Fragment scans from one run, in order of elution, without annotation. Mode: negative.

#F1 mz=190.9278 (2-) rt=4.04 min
m_z = [58.9577, 87.9242, 102.9476, 146.9375]
ab = [1091, 486, 10000, 2634]

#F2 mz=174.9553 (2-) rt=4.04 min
m_z = [54.6252, 118.9651, 134.0349, 146.9601, 148.0509, 174.9552]
ab = [208, 2408, 221, 10000, 277, 938]

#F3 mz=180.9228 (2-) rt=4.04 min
m_z = [83.0238, 92.9188, 112.9213, 112.9844, 136.9087, 136.9829, 152.9164, 180.9231]
ab = [10000, 7686, 1359, 565, 4460, 225, 223, 4172]

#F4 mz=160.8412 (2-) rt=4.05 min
m_z = [59.0126, 65.0130, 65.9974, 72.9953, 73.0283, 83.7621, 88.9900, 89.6612, 91.0288, 98.0234, 98.9379, 104.9851, 106.0403, 116.9849, 118.0397, 119.0240, 120.0196, 121.0270, 132.9799, 133.0397, 133.0506, 134.0349, 150.8666, 159.2031, 160.8412]
ab = [167, 73, 99, 171, 131, 63, 181, 66, 170, 93, 79, 236, 81, 85, 98, 94, 86, 178, 881, 84, 89, 621, 69, 81, 10000]

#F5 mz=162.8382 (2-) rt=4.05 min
m_z = [51.4383, 51.4409, 57.9815, 62.4809, 65.0133, 65.9974, 66.0332, 67.0290, 74.1103, 81.0448, 82.0398, 83.0240, 91.0291, 95.0237, 97.0395, 108.0434, 109.0392, 118.9912, 119.0327, 119.0491, 120.0555, 121.0396, 121.0507, 132.9029, 136.0501, 146.0348, 162.8382]
ab = [159, 257, 76, 75, 240, 109, 74, 110, 75, 87, 1084, 114, 97, 155, 80, 92, 113, 145, 109, 168, 163, 362, 724, 79, 792, 127, 10000]

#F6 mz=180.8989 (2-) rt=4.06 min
m_z = [83.0238, 92.9188, 112.9213, 112.9845, 136.9088, 136.9831, 152.9168]
ab = [10000, 7427, 1449, 590, 3921, 283, 336]

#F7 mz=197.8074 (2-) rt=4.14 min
m_z = [51.4411, 103.9190, 108.9344, 122.8930, 123.9009, 141.9117, 153.8970, 160.8412, 162.8382, 169.9066, 197.8073]
ab = [239, 1918, 757, 560, 963, 199, 238, 3806, 9883, 251, 10000]

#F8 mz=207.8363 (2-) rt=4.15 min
m_z = [61.9871, 69.7992, 80.9508, 87.9241, 88.9320, 90.9477, 96.9589, 101.9400, 103.9190, 104.9268, 105.9344, 106.0400, 106.9423, 118.9428, 123.9454, 125.8721, 127.8691, 157.8618, 159.8592, 162.8380, 163.8459, 163.9271, 179.9353, 207.8365]
ab = [924, 267, 227, 8623, 699, 254, 246, 309, 10000, 1205, 965, 789, 476, 490, 608, 4958, 9517, 1107, 1417, 3218, 3110, 250, 1899, 414]

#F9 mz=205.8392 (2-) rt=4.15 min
m_z = [60.4136, 85.9289, 101.9236, 106.0400, 123.8768, 125.8720, 157.8620, 160.8410, 161.8488, 205.8394]
ab = [212, 435, 439, 2869, 261, 10000, 1788, 2251, 2571, 324]

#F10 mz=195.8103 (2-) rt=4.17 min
m_z = [51.8013, 123.0549, 160.8412, 195.8104]
ab = [225, 209, 10000, 7222]

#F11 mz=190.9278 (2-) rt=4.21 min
m_z = [58.9577, 87.9241, 102.9475, 146.9375]
ab = [823, 607, 10000, 2583]

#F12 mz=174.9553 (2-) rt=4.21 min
m_z = [116.9277, 118.9650, 146.9601, 148.0504, 174.9554]
ab = [347, 2163, 10000, 427, 933]

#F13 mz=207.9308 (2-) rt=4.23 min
m_z = [61.9870, 82.2424, 87.9242, 88.9312, 96.9683, 103.9190, 104.9267, 105.9344, 106.0396, 106.9424, 117.6503, 118.9421, 123.9446, 127.8682, 132.1302, 145.9299, 179.9361, 179.9516]
ab = [560, 252, 8086, 573, 256, 10000, 1172, 998, 703, 445, 300, 562, 488, 558, 291, 343, 1616, 376]

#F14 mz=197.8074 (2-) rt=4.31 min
m_z = [51.4396, 51.4420, 61.9870, 87.9236, 103.9191, 108.9346, 117.9278, 122.8935, 123.9011, 141.9115, 160.8412, 162.8382, 169.9060, 171.0670, 197.8074]
ab = [204, 202, 201, 220, 1725, 697, 239, 500, 617, 220, 3538, 10000, 292, 457, 9106]

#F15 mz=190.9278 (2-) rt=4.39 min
m_z = [58.9576, 87.9240, 102.9475, 111.0074, 146.9375]
ab = [827, 607, 10000, 310, 2581]

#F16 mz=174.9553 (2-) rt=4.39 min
m_z = [102.9700, 116.9274, 118.9651, 134.0348, 146.9601, 148.0505, 174.9553]
ab = [211, 227, 2245, 407, 10000, 752, 875]

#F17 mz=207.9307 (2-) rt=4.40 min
m_z = [61.9872, 68.8453, 87.9240, 88.9320, 90.9469, 96.9583, 103.9190, 104.9267, 105.9349, 106.9430, 123.9451, 133.5134, 137.5226, 179.9355, 190.6025]
ab = [617, 454, 8345, 1094, 462, 481, 10000, 1191, 812, 698, 555, 512, 424, 1439, 511]

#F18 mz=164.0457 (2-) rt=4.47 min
m_z = [59.8709, 65.0131, 65.9971, 67.0290, 68.0129, 81.0446, 82.0283, 82.0397, 83.0235, 91.0289, 93.0079, 94.0285, 94.0392, 95.0237, 96.0078, 96.9585, 96.9685, 106.0395, 107.0235, 109.0394, 119.0239, 120.0459, 120.0548, 121.0391, 121.0492, 122.0343, 122.0544, 123.0187, 123.0547, 127.9848, 134.0342, 136.0387, 136.9309, 137.0344, 137.0538, 164.0449]
ab = [1073, 3308, 4221, 1159, 1411, 2079, 2200, 2905, 2571, 6133, 1140, 1466, 1721, 2185, 2109, 3037, 1404, 2135, 2312, 2018, 1713, 1400, 4924, 2495, 1345, 3750, 1520, 2274, 1272, 1267, 1849, 3489, 3477, 10000, 1405, 7661]

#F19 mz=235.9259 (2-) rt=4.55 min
m_z = [63.3177, 65.9537, 80.2640, 83.0240, 87.9240, 88.9318, 90.9476, 101.9395, 102.9474, 103.9190, 104.9269, 105.9346, 106.0399, 106.9426, 116.9334, 117.6460, 127.8472, 133.8661, 141.8666, 142.9521, 145.9293, 146.9373, 162.5852, 164.9294, 190.9275]
ab = [450, 404, 423, 1122, 5361, 881, 758, 815, 3447, 10000, 542, 494, 865, 875, 975, 491, 452, 474, 443, 490, 908, 3662, 454, 1320, 914]

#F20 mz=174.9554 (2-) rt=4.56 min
m_z = [65.0133, 65.9974, 91.0292, 102.9702, 105.0447, 106.0399, 107.0239, 118.9651, 121.0395, 132.0556, 133.0397, 134.0348, 146.9602, 148.0507, 174.9555]
ab = [320, 213, 303, 226, 235, 270, 243, 2185, 281, 229, 306, 645, 10000, 1231, 1047]

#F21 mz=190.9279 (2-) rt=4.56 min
m_z = [58.9577, 87.9242, 102.9475, 111.0076, 146.9375]
ab = [707, 515, 10000, 356, 2695]

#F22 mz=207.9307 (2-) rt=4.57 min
m_z = [50.1906, 59.5756, 65.9970, 84.0080, 87.9240, 88.9314, 89.3986, 94.0289, 96.9588, 103.9191, 104.9268, 105.9345, 106.0393, 106.9426, 118.9414, 140.0453, 157.8634, 164.9837, 179.9357, 181.0502]
ab = [615, 462, 518, 620, 8003, 861, 552, 683, 784, 10000, 821, 1151, 737, 624, 578, 639, 557, 500, 1833, 772]

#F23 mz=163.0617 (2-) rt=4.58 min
m_z = [65.0134, 65.2899, 65.9974, 66.0086, 67.0285, 68.0131, 81.0445, 82.0398, 83.0240, 83.4406, 90.1122, 91.0288, 92.0241, 92.9718, 94.0401, 95.0240, 97.0395, 106.0403, 108.0557, 109.0397, 118.0296, 118.0393, 119.0477, 120.0556, 121.0397, 121.0509, 122.0348, 125.9056, 136.0394, 136.0505, 146.0348, 148.9115, 163.0621, 179.4607]
ab = [2191, 483, 1475, 1462, 701, 634, 1672, 6631, 1470, 572, 471, 830, 803, 612, 504, 596, 734, 1153, 522, 876, 547, 981, 547, 1829, 3713, 10000, 1229, 547, 1201, 8018, 1301, 637, 4888, 499]

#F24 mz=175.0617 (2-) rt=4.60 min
m_z = [65.0134, 65.9974, 67.0288, 68.0129, 88.1127, 91.0291, 92.0239, 105.0445, 106.0403, 106.7913, 107.0239, 118.0401, 120.0556, 121.0396, 130.0400, 132.0554, 133.0396, 133.0503, 134.0345, 146.9595, 148.0504, 157.0513, 175.0615]
ab = [3071, 1936, 1197, 1343, 878, 2874, 1311, 2185, 1978, 900, 2178, 1943, 1115, 4128, 1031, 1658, 2734, 1270, 5098, 1836, 10000, 1552, 5029]

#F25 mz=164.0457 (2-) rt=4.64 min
m_z = [65.0132, 65.9973, 66.0085, 67.0289, 68.0127, 79.0286, 80.0129, 81.0445, 82.0395, 83.0238, 91.0290, 93.0082, 94.0283, 95.0239, 96.0078, 96.9587, 105.0444, 106.0400, 107.0243, 109.0392, 119.0236, 120.0556, 121.0393, 121.0507, 122.0243, 122.0344, 122.0544, 123.0184, 134.0347, 136.0389, 136.0503, 136.9311, 137.0348, 137.0453, 146.0349, 164.0454]
ab = [3110, 3984, 1915, 1727, 1616, 1156, 1503, 1517, 3608, 1581, 5361, 1327, 1204, 2134, 1350, 3298, 1692, 1935, 1658, 2830, 2637, 4685, 3054, 2881, 1339, 3918, 1465, 1354, 1938, 3635, 1843, 1392, 10000, 1904, 1746, 7134]

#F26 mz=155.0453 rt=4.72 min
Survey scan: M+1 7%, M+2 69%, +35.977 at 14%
m_z = [58.0288, 65.0134, 66.0454, 76.0760, 87.0075, 88.0026, 96.0080, 97.0394, 98.0232, 112.0503, 128.0241]
ab = [4902, 6353, 4056, 3931, 10000, 9758, 8405, 5624, 7216, 4552, 8458]

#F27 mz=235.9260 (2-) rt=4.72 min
m_z = [51.1492, 51.5184, 55.5311, 64.9380, 68.3028, 83.0236, 87.9242, 88.9317, 90.9222, 92.8599, 97.7105, 101.9397, 102.9477, 103.9191, 104.9266, 106.0398, 109.0400, 145.9296, 146.9374, 164.9294, 171.1677, 190.9275]
ab = [456, 418, 502, 516, 449, 961, 5645, 1403, 443, 483, 461, 786, 2935, 10000, 600, 836, 677, 859, 3433, 966, 529, 1009]

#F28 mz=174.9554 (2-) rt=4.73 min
m_z = [65.0134, 65.9973, 91.0290, 105.0445, 106.0399, 116.9273, 118.9651, 121.0396, 133.0397, 134.0348, 146.9601, 148.0506, 174.9554]
ab = [371, 237, 224, 273, 243, 218, 2128, 310, 276, 546, 10000, 1262, 842]

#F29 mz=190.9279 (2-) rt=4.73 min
m_z = [58.9577, 70.3423, 87.9242, 102.9476, 111.0076, 121.0508, 146.9376, 148.0505, 164.0455]
ab = [928, 234, 616, 10000, 500, 289, 2754, 240, 452]

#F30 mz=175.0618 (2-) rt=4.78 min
m_z = [50.0024, 53.7664, 61.1945, 65.0132, 65.9974, 68.0130, 82.6572, 83.4389, 91.0287, 92.0244, 95.0239, 103.8690, 105.0443, 106.0399, 107.0237, 118.0396, 121.0394, 129.6311, 130.0396, 132.0556, 133.0396, 133.0499, 134.0349, 135.0420, 145.0514, 146.9599, 147.0660, 148.0504, 157.0516, 175.0624]
ab = [577, 651, 631, 2424, 2202, 1689, 737, 798, 2394, 1086, 693, 721, 1611, 2817, 1511, 1860, 2695, 755, 1198, 1896, 2223, 1487, 5420, 831, 1237, 2264, 920, 10000, 1012, 4814]

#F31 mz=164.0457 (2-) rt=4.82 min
m_z = [65.0131, 65.9974, 66.0082, 67.0289, 68.0130, 79.0290, 81.0446, 82.0397, 83.0239, 91.0289, 92.0241, 93.0081, 94.0285, 94.0395, 95.0236, 96.9584, 97.0388, 106.0396, 107.0239, 109.0394, 119.0237, 120.0555, 121.0394, 121.0507, 122.0343, 122.0540, 122.0709, 123.0192, 123.0550, 134.0349, 136.0385, 136.0502, 136.9309, 137.0345, 146.0341, 164.0450]
ab = [3728, 4861, 1501, 1898, 1826, 1136, 1068, 4585, 2559, 5576, 1148, 1255, 1663, 1429, 2793, 3184, 1299, 1871, 2820, 1918, 2722, 6519, 3369, 2764, 3035, 1063, 1142, 1772, 1520, 1860, 2964, 2231, 2010, 10000, 1360, 7461]

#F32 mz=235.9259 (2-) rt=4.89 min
m_z = [82.0400, 83.0241, 84.0083, 87.9241, 88.9318, 101.9400, 102.9474, 103.1390, 103.9191, 106.0400, 106.9428, 116.9330, 126.6811, 136.0503, 145.9295, 146.9375, 155.5614, 164.9302, 167.7368, 180.1722, 190.9277, 193.0733]
ab = [646, 1492, 611, 5488, 1465, 795, 3416, 532, 10000, 704, 1235, 1146, 513, 572, 628, 4185, 626, 1272, 543, 559, 1349, 734]

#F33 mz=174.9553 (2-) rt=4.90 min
m_z = [65.0133, 91.0288, 106.0401, 118.9650, 121.0394, 132.0558, 133.0395, 134.0350, 146.9601, 148.0505, 174.9553]
ab = [282, 236, 280, 2142, 293, 215, 270, 534, 10000, 985, 990]

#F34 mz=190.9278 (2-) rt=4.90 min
m_z = [58.9577, 70.3437, 82.0399, 87.9241, 102.9475, 107.0239, 111.0077, 121.0394, 121.0508, 146.9375, 148.0504, 164.0454]
ab = [737, 225, 209, 686, 10000, 274, 496, 218, 420, 2632, 255, 342]

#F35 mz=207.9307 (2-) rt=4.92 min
m_z = [54.1452, 62.7891, 68.0130, 70.3270, 73.0447, 76.0997, 82.0400, 83.0241, 87.9241, 94.0290, 103.9190, 104.9268, 105.9345, 106.0397, 108.0194, 108.0568, 117.6613, 123.9451, 128.4413, 179.9358, 181.0506, 203.8907]
ab = [536, 593, 835, 634, 588, 637, 655, 1007, 9507, 663, 10000, 1469, 933, 1101, 696, 571, 804, 1392, 690, 1892, 1432, 738]

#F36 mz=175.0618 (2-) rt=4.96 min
m_z = [54.6447, 55.9442, 65.0134, 65.9974, 67.0289, 68.0132, 81.0447, 91.0290, 92.0241, 93.0083, 95.0236, 105.0446, 106.0400, 107.0239, 109.0390, 118.0400, 121.0396, 132.0556, 133.0396, 133.0510, 134.0348, 134.1877, 135.0426, 145.0503, 146.9601, 147.0661, 148.0505, 157.0510, 175.0617, 187.0212]
ab = [696, 623, 2761, 1882, 1324, 1567, 938, 1814, 1091, 1025, 1128, 1984, 2615, 2280, 681, 1826, 3574, 1282, 3530, 1731, 5981, 743, 974, 1414, 2152, 1257, 10000, 2174, 5640, 774]

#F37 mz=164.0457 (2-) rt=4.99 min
m_z = [65.0134, 65.9973, 67.0290, 68.0130, 79.0289, 81.0443, 82.0398, 83.0240, 91.0287, 92.0237, 93.0446, 94.0285, 94.0401, 95.0236, 96.0076, 96.9588, 96.9682, 106.0396, 107.0233, 109.0393, 110.0232, 119.0240, 120.0552, 121.0398, 121.0508, 122.0347, 124.0275, 134.0342, 136.0390, 136.0511, 136.9314, 137.0344, 137.0544, 146.0351, 164.0453, 170.7264]
ab = [3787, 3662, 2440, 2744, 1730, 2238, 4436, 2578, 7554, 1720, 1517, 1597, 1849, 3647, 1495, 3601, 1964, 3110, 2125, 2893, 1526, 3716, 7461, 3137, 4055, 4263, 1948, 2451, 3320, 1615, 2493, 10000, 1638, 1888, 8589, 1307]

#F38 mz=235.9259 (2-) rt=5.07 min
m_z = [56.7220, 56.9155, 57.5978, 64.5845, 65.6603, 83.0240, 87.9240, 88.9320, 90.9475, 97.0402, 101.9399, 102.9477, 103.9190, 105.9350, 106.0398, 106.9422, 116.9337, 122.0345, 145.9298, 146.9375, 152.0434, 164.9305, 178.2467, 185.7234, 190.9278, 204.6465]
ab = [494, 484, 418, 445, 424, 1214, 5874, 1770, 643, 534, 790, 3174, 10000, 825, 872, 848, 1357, 715, 744, 4753, 552, 1525, 512, 531, 1224, 489]

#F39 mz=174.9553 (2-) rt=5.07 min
m_z = [65.0132, 65.9973, 91.0289, 105.0445, 106.0397, 118.9650, 121.0392, 132.0556, 133.0395, 134.0349, 146.9601, 148.0506, 174.9553]
ab = [297, 239, 262, 234, 256, 2258, 320, 238, 222, 626, 10000, 981, 1057]

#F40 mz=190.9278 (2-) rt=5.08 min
m_z = [58.9577, 70.3386, 87.9242, 102.9476, 107.0238, 111.0078, 121.0395, 121.0508, 146.0355, 146.9375, 148.0501, 164.0457]
ab = [845, 243, 583, 10000, 278, 535, 259, 498, 234, 2842, 235, 390]

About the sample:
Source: Homo sapiens
MS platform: Thermo Q Exactive HF hybrid Orbitrap
Preparation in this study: Stool homogenized in methanol with deuterated SCFA internal standards, derivatized, reversed-phase C18 (BEH, 1.7 um) LC, Q Exactive HF negative mode targeted PRM, quantified against a null-matrix standard curve.
Clinical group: no peanut allergy
Method: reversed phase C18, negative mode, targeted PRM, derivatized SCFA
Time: mid-childhood
Material: stool
Run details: chromatography: Reversed phase; Acquity BEH C18 (150 x 2mm, 1.7um)
Data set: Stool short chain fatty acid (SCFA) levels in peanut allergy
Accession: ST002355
